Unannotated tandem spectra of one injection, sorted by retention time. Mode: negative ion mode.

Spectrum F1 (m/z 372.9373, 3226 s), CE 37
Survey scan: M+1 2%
126.9053 999

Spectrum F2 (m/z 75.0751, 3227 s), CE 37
72.9934 999

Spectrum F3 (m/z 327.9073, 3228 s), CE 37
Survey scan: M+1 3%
126.9054 999

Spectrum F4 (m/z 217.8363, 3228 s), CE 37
78.9402 32
126.9053 567
138.8422 38
217.8365 999

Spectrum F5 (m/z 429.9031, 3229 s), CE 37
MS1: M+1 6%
71.3089 21
71.3124 68
102.0560 30
126.9053 999

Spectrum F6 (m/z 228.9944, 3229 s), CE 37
62.0325 727
82.0664 890
177.1622 999

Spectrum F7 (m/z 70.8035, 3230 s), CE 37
52.0065 982
67.6711 999

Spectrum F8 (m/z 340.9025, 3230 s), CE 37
55.8676 65
108.6102 83
126.9052 999
127.3740 79
135.1534 71
289.2422 84

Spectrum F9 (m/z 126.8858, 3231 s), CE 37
126.9053 999
127.0497 5

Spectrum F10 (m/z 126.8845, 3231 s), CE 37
126.9053 999
127.0499 7

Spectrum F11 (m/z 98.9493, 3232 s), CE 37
82.9542 42
98.9492 999

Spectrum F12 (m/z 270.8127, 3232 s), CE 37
126.9053 999

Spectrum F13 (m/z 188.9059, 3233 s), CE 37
58.6754 95
62.3787 83
62.6872 85
90.8885 95
134.3827 104
134.4657 97
174.8906 999

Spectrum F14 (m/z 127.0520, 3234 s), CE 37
126.9054 999

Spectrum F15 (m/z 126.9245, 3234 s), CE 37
126.9054 999

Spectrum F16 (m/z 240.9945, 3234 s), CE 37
50.2218 109
64.2575 105
66.7690 127
72.9964 99
75.0090 999
97.3611 99
105.7519 116
118.6543 120
140.7316 118
237.4969 102

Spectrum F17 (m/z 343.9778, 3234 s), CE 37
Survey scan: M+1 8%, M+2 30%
51.5111 22
53.5264 23
58.1152 21
98.9493 999
251.3802 25

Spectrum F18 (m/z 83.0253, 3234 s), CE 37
72.3835 54
83.0253 999

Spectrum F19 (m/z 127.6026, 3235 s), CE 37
53.7604 947
58.7575 999
98.9476 990

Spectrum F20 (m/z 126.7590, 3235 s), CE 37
126.9052 999

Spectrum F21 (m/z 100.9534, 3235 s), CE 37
84.9515 999

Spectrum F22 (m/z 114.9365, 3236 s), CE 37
54.2948 20
64.9186 19
73.0057 24
114.9364 999

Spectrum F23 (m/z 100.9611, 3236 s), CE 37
84.9514 999

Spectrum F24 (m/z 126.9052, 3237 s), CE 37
126.9052 999

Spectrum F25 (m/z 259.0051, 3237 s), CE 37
75.0089 999
83.1047 575
98.9722 545
212.7513 481

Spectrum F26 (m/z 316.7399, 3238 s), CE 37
51.7750 15
55.7442 17
66.8434 17
72.3011 30
103.2441 17
126.9050 183
128.5957 19
316.7403 999

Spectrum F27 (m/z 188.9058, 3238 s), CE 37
56.7814 581
58.3368 612
66.5770 577
69.3580 681
74.7213 712
92.4926 721
100.2029 655
126.9055 999
164.5253 618

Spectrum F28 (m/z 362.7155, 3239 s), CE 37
71.8387 105
75.4654 58
89.5817 56
92.8507 63
126.9056 857
201.6092 57
277.9317 59
299.3803 62
362.7156 999

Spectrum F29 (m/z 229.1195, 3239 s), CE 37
85.0297 815
92.0728 745
229.1200 999

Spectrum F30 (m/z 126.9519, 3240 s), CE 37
126.9052 999
127.0496 11

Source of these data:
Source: Mus musculus
MS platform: Thermo Q Exactive Plus Orbitrap
Sample: treatment: 5 mM glutamine resupply after glutamine-free medium; time: 60 min after glutamine; material: primary hepatocytes; genotype: GLS2 knockout; chromatography: Other; HILICpak VT50 2D column (150 mm x 2.0 mm, 5 µm particle size, Shodex, Japan)
Dataset: GLS2KO vs WT mouse hepatocytes
